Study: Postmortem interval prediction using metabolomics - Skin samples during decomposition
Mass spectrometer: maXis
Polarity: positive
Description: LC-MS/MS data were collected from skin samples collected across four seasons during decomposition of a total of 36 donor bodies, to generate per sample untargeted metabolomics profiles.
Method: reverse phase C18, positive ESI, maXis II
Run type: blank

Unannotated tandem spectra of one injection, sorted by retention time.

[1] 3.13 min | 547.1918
233.0766 / 0.174
245.0554 / 0.049
282.9319 / 0.043
336.9786 / 0.041
337.0247 / 0.065
337.1029 / 1.000
338.1067 / 0.277
339.1152 / 0.063
365.1304 / 0.039
401.2727 / 0.031
407.0439 / 0.034
437.0014 / 0.033
513.1523 / 0.059
527.0080 / 0.035

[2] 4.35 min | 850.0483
171.1229 / 0.047
201.0842 / 0.067
209.0352 / 0.049
212.9215 / 0.062
248.8569 / 0.048
267.9692 / 0.072
299.9167 / 0.047
319.9378 / 0.045
359.0157 / 0.048
417.1202 / 0.062
420.1055 / 0.075
436.9709 / 0.088
452.9163 / 0.049
543.9726 / 0.075
565.0256 / 0.062
574.9893 / 0.048
609.3038 / 0.071
655.9774 / 0.056
676.9941 / 0.072
695.9660 / 0.060
807.8214 / 0.048
807.9951 / 1.000
808.9300 / 0.091
809.0001 / 0.194
809.7727 / 0.055
809.9597 / 0.051
810.0215 / 0.048
850.0509 / 0.353

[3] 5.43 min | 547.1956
160.9910 / 0.031
212.9459 / 0.034
225.0748 / 0.032
233.0282 / 0.031
233.0774 / 0.273
256.8039 / 0.037
256.9464 / 0.033
301.0120 / 0.040
329.1988 / 0.040
336.9590 / 0.066
337.1060 / 1.000
338.1057 / 0.331
340.1426 / 0.035
488.9751 / 0.043
510.2779 / 0.038

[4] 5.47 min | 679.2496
337.1006 / 0.531
338.1081 / 0.119
365.1333 / 1.000
366.1374 / 0.288
367.1445 / 0.033

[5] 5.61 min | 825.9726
229.0759 / 0.442
252.0797 / 0.454
337.0304 / 1.000
337.9075 / 0.454
339.0691 / 0.662
339.8761 / 0.260
356.1926 / 0.636
357.9014 / 0.558
366.0876 / 0.428
389.0589 / 0.636
406.0739 / 0.922
411.9295 / 0.688
459.0100 / 0.636
459.9646 / 0.468
467.9257 / 0.273
480.7637 / 0.727
509.0367 / 0.416
514.1924 / 0.662
583.9493 / 0.480
602.0401 / 0.610
602.2896 / 0.532
693.9687 / 0.572
694.9836 / 0.402
695.9554 / 0.299
711.9620 / 0.532
755.5117 / 0.390
764.9610 / 0.428
822.9749 / 0.454

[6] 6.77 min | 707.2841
217.0632 / 0.048
243.0918 / 0.046
269.1856 / 0.034
292.0163 / 0.036
295.1761 / 0.041
337.0923 / 0.147
338.1277 / 0.042
358.0719 / 0.034
359.2102 / 0.039
365.1339 / 1.000
366.0736 / 0.045
366.0994 / 0.034
366.1389 / 0.100
367.0609 / 0.044
367.1424 / 0.113
368.4253 / 0.031
395.0647 / 0.034
409.0337 / 0.050
410.0532 / 0.037
455.2513 / 0.043
582.9276 / 0.054

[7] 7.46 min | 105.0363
87.5663 / 0.090
91.8755 / 0.090
105.0327 / 1.000

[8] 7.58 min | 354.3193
77.0089 / 0.093
94.9960 / 0.060
95.0237 / 0.105
103.0538 / 0.064
118.0333 / 0.065
125.0857 / 0.071
131.0913 / 0.080
143.0865 / 0.060
145.1018 / 0.065
147.0522 / 0.069
147.0804 / 0.066
156.9495 / 0.078
201.1651 / 0.061
209.0821 / 0.067
240.0682 / 0.078
283.0100 / 0.058
313.2913 / 0.147
314.3042 / 0.094
315.2746 / 0.065
331.3019 / 1.000
332.3040 / 0.340
333.2229 / 0.078
336.0501 / 0.065
336.3014 / 0.059
347.0898 / 0.058
350.2981 / 0.110
351.3002 / 0.078
354.3162 / 0.882

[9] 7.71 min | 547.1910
115.9628 / 0.228
168.0519 / 0.072
233.0802 / 0.760
236.0205 / 0.300
302.9070 / 0.049
305.1350 / 0.125
321.2545 / 0.160
337.1011 / 1.000
337.2546 / 0.042
338.1038 / 0.396
338.2487 / 0.042
340.3997 / 0.068
351.0273 / 0.068
363.3622 / 0.072
365.0902 / 0.190
365.9172 / 0.175
405.0379 / 0.160
435.0873 / 0.145
443.2015 / 0.171
453.2255 / 0.103
500.1479 / 0.179
507.0208 / 0.198
507.0935 / 0.122
541.3672 / 0.141
542.7332 / 0.171
544.5646 / 0.122
545.2297 / 0.133

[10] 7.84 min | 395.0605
80.9486 / 0.083
171.0000 / 0.070
196.8672 / 0.068
264.0174 / 0.034
281.0040 / 0.034
332.9372 / 0.087
337.1057 / 1.000
337.9970 / 0.104
338.0904 / 0.047
338.1182 / 0.063
349.1682 / 0.047
364.3311 / 0.034
393.2845 / 0.173

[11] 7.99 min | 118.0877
93.8649 / 0.217
116.0701 / 0.052
118.0872 / 1.000

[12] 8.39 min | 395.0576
82.9504 / 0.165
153.0444 / 0.075
190.0972 / 0.205
195.0544 / 0.209
238.1081 / 0.071
242.8016 / 0.071
244.0359 / 0.169
244.0942 / 0.071
271.0392 / 0.110
285.9938 / 0.071
322.8102 / 0.071
337.1058 / 1.000
342.9075 / 0.047
354.1027 / 0.071
355.9804 / 0.193
362.2672 / 0.075
367.1998 / 0.154
370.3654 / 0.075
371.0622 / 0.043
379.1670 / 0.075
380.3275 / 0.165
393.1474 / 0.106
393.2929 / 0.217

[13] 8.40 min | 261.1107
116.9719 / 0.046
150.0090 / 0.056
199.1485 / 0.030
259.0850 / 0.051
261.1141 / 1.000

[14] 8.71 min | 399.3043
113.8579 / 0.047
133.9188 / 0.045
143.1303 / 0.050
163.0679 / 0.047
253.2522 / 0.047
261.1125 / 0.095
262.2379 / 0.045
263.0551 / 0.047
267.0830 / 0.047
330.9937 / 0.075
337.0887 / 0.165
338.2318 / 0.060
339.0417 / 0.102
343.2224 / 0.140
373.7502 / 0.047
397.2299 / 0.135
397.2950 / 0.122
399.3075 / 1.000

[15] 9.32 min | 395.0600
80.9284 / 0.153
117.0750 / 0.121
189.0203 / 0.121
196.2094 / 0.053
226.9314 / 0.179
243.1888 / 0.135
249.9419 / 0.053
281.1228 / 0.179
305.8080 / 0.053
333.2346 / 0.159
337.1065 / 1.000
338.1034 / 0.609
339.1143 / 0.103
349.1363 / 0.118
351.7188 / 0.032
377.2827 / 0.115
393.1993 / 0.209
393.2719 / 0.144

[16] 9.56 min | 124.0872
123.0920 / 0.310
123.9653 / 0.225
124.0437 / 0.255
124.0912 / 1.000

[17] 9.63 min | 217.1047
126.0948 / 0.049
133.1091 / 0.049
217.1035 / 1.000
